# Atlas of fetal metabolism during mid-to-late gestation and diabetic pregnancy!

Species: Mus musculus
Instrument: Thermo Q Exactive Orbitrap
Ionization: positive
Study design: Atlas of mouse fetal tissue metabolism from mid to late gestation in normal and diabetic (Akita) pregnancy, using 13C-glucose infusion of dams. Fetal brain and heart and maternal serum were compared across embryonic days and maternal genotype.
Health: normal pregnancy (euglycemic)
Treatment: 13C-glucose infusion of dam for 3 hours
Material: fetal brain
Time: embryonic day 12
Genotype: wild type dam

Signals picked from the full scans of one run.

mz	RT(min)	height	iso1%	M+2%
516.184	9.91	4.8e4	-	-
287.086	9.91	3.3e4	-	-
322.123	9.91	2.0e4	-	-
394.145	9.91	1.5e4	-	-
164.930	9.91	1.3e4	-	-
118.052	9.91	1.3e4	-	-
158.044	9.91	1.1e4	-	-
220.925	9.91	1.1e4	-	-
315.157	9.97	1.9e5	-	-
343.053	9.97	1.9e5	13	6
538.166	9.97	1.4e5	22	-
404.024	9.97	1.4e5	15	-
192.050	9.97	8.7e4	-	-
340.080	9.97	7.6e4	-	-
290.098	9.97	5.6e4	-	-
187.000	9.97	2.5e4	-	-
426.006	9.97	2.2e4	-	-
332.037	9.97	1.8e4	-	-
554.141	9.97	1.7e4	-	-
212.059	10.03	1.6e5	-	-
212.126	10.03	1.4e5	-	-
231.037	10.03	7.0e4	-	-
214.011	10.03	6.5e4	-	-
366.150	10.03	4.4e4	-	-
280.263	10.03	4.2e4	-	-
342.201	10.03	3.6e4	-	-
212.067	10.03	3.4e4	-	-
262.139	10.03	3.4e4	-	-
395.086	10.03	3.2e4	-	-
156.056	10.03	1.5e4	-	-
290.268	10.03	1.4e4	-	-
104.059	10.03	1.4e4	-	-
156.098	10.03	1.2e4	-	-
118.073	10.03	9.0e3	-	-
250.050	10.08	1.1e5	-	-
194.117	10.08	1.1e5	-	-
709.790	10.08	1.0e5	-	-
710.076	10.08	1.0e5	-	-
147.113	10.08	6.9e4	-	-
238.037	10.08	6.9e4	-	-
228.195	10.08	6.3e4	-	-
252.144	10.08	6.0e4	-	-
612.753	10.08	5.8e4	-	-
399.144	10.08	4.9e4	-	-
160.097	10.08	3.4e4	-	-
828.088	10.08	3.3e4	69	-
237.196	10.08	3.1e4	-	-
74.097	10.08	3.1e4	-	-
291.082	10.08	2.9e4	-	-
380.190	10.08	2.5e4	-	-
710.649	10.08	2.5e4	-	-
261.121	10.08	2.2e4	-	-
321.128	10.08	1.4e4	-	-
198.112	10.08	1.4e4	-	-
170.128	10.08	1.3e4	-	-
193.095	10.08	1.1e4	-	-
286.201	10.08	1.1e4	-	-
183.101	10.08	9.4e3	-	-
118.100	10.08	9.3e3	-	-
212.015	10.14	1.5e5	-	-
212.129	10.14	1.5e5	8	-
669.077	10.14	1.4e5	51	46
212.179	10.14	1.3e5	-	-
213.094	10.14	8.6e4	-	-
919.233	10.14	6.4e4	98	-
651.111	10.14	5.9e4	29	26
930.223	10.14	5.1e4	94	-
824.245	10.14	4.6e4	31	-
827.921	10.14	3.4e4	-	-
235.117	10.14	3.3e4	-	-
484.115	10.14	3.3e4	-	-
176.091	10.14	3.2e4	-	-
146.165	10.14	3.1e4	-	-
70.571	10.14	2.9e4	-	-
212.070	10.14	2.9e4	-	-
968.221	10.14	2.6e4	-	-
153.288	10.14	2.5e4	-	-
979.211	10.14	2.0e4	77	-
877.642	10.14	2.0e4	-	-
184.047	10.14	1.7e4	-	-
320.108	10.14	1.6e4	-	-
632.130	10.14	1.5e4	-	-
89.108	10.14	1.5e4	-	-
624.142	10.14	1.4e4	-	-
143.118	10.14	1.2e4	-	-
198.123	10.14	1.1e4	-	-
622.069	10.14	1.1e4	-	-
284.052	10.14	1.0e4	-	-
150.058	10.14	9.9e3	-	-
216.123	10.14	9.5e3	-	-
537.097	10.19	1.3e5	39	-
104.119	10.19	8.0e4	-	-
590.088	10.19	6.9e4	26	-
613.197	10.19	6.5e4	-	-
142.086	10.19	2.3e4	-	-
203.229	10.19	1.7e4	-	-
439.210	10.19	1.4e4	-	-
189.123	10.19	1.2e4	-	-
349.135	10.19	1.2e4	-	-
218.150	10.19	1.1e4	-	-
201.159	10.19	8.2e3	-	-
746.096	10.25	9.1e4	26	-
382.199	10.25	5.2e4	-	-
104.093	10.25	5.1e4	-	-
556.136	10.25	4.9e4	-	-
657.122	10.25	4.9e4	-	-
188.115	10.25	3.0e4	-	-
203.182	10.25	2.9e4	-	-
278.572	10.25	2.7e4	-	-
206.152	10.25	2.4e4	-	-
104.043	10.25	1.8e4	-	-
467.996	10.25	1.5e4	-	-
195.025	10.25	1.4e4	-	-
118.052	10.25	1.1e4	-	-
263.087	10.30	2.1e5	12	-
612.126	10.30	1.1e5	-	-
273.147	10.30	9.3e4	-	-
733.107	10.30	8.0e4	31	-
104.101	10.30	5.3e4	-	-
204.147	10.30	4.8e4	-	-
245.076	10.30	2.9e4	-	-
301.152	10.30	2.9e4	-	-
300.191	10.30	2.1e4	-	-
158.128	10.30	1.1e4	-	-
117.066	10.30	1.1e4	-	-
240.170	10.30	9.9e3	-	-
711.124	10.36	2.0e5	24	18
104.119	10.36	1.9e5	-	-
104.112	10.36	6.8e4	-	-
104.092	10.36	4.6e4	-	-
104.114	10.36	4.5e4	-	-
249.071	10.36	4.0e4	-	-
104.113	10.36	4.0e4	-	-
203.120	10.36	1.9e4	-	-
248.076	10.41	1.1e5	12	-
142.938	10.41	8.0e4	-	-
137.983	10.41	2.9e4	-	-
176.961	10.41	2.1e4	-	-
198.943	10.41	1.8e4	-	-
164.920	10.41	1.7e4	-	-
397.101	10.41	1.4e4	-	-
148.114	10.41	1.4e4	-	-
104.118	10.47	1.9e5	-	-
104.110	10.47	1.4e5	-	-
212.126	10.47	8.0e4	-	-
104.122	10.47	6.7e4	-	-
104.100	10.47	4.2e4	-	-
104.097	10.53	9.7e4	15	-
621.941	10.53	2.2e4	-	-
547.970	10.58	1.9e5	32	17
523.970	10.58	1.2e5	27	13
506.957	10.58	1.2e5	18	11
117.102	10.58	1.0e5	-	-
564.997	10.58	5.6e4	30	27
507.017	10.58	4.6e4	24	-
524.954	10.58	3.1e4	-	-
563.948	10.58	2.7e4	-	-
466.012	10.58	2.2e4	-	-
569.952	10.58	1.9e4	-	-
487.983	10.58	1.8e4	-	-
990.914	10.58	1.7e4	-	-
528.924	10.58	1.4e4	-	-
489.991	10.58	1.2e4	-	-
552.986	10.58	1.2e4	-	-
626.902	10.58	1.2e4	-	-
566.923	10.58	1.1e4	-	-
397.164	10.58	1.0e4	-	-
97.028	10.58	1.0e4	-	-
182.084	10.58	9.9e3	-	-
264.053	10.58	9.9e3	-	-
318.154	10.58	8.7e3	-	-
212.149	10.58	8.0e3	-	-
370.233	10.58	7.1e3	-	-
92.071	10.58	7.0e3	-	-
444.030	10.64	2.3e5	17	8
104.080	10.64	9.6e4	-	-
506.943	10.64	7.0e4	38	17
505.011	10.64	6.7e4	43	-
212.051	10.64	3.4e4	-	-
541.981	10.64	2.2e4	-	-
310.008	10.64	1.7e4	-	-
561.968	10.64	1.7e4	-	-
254.086	10.64	1.6e4	-	-
284.196	10.64	1.5e4	-	-
522.931	10.64	1.3e4	-	-
89.071	10.64	1.0e4	-	-
270.180	10.64	1.0e4	-	-
422.035	10.64	1.0e4	-	-
447.040	10.64	1.0e4	-	-
151.086	10.64	7.7e3	-	-
193.034	10.69	1.2e5	-	-
213.071	10.69	8.1e4	-	-
296.097	10.69	7.9e4	32	26
265.111	10.69	6.6e4	-	-
224.076	10.69	5.4e4	-	-
147.029	10.69	5.4e4	-	-
274.040	10.69	3.5e4	25	-
175.023	10.69	3.4e4	-	-
238.092	10.69	3.3e4	-	-
698.969	10.69	3.3e4	60	51
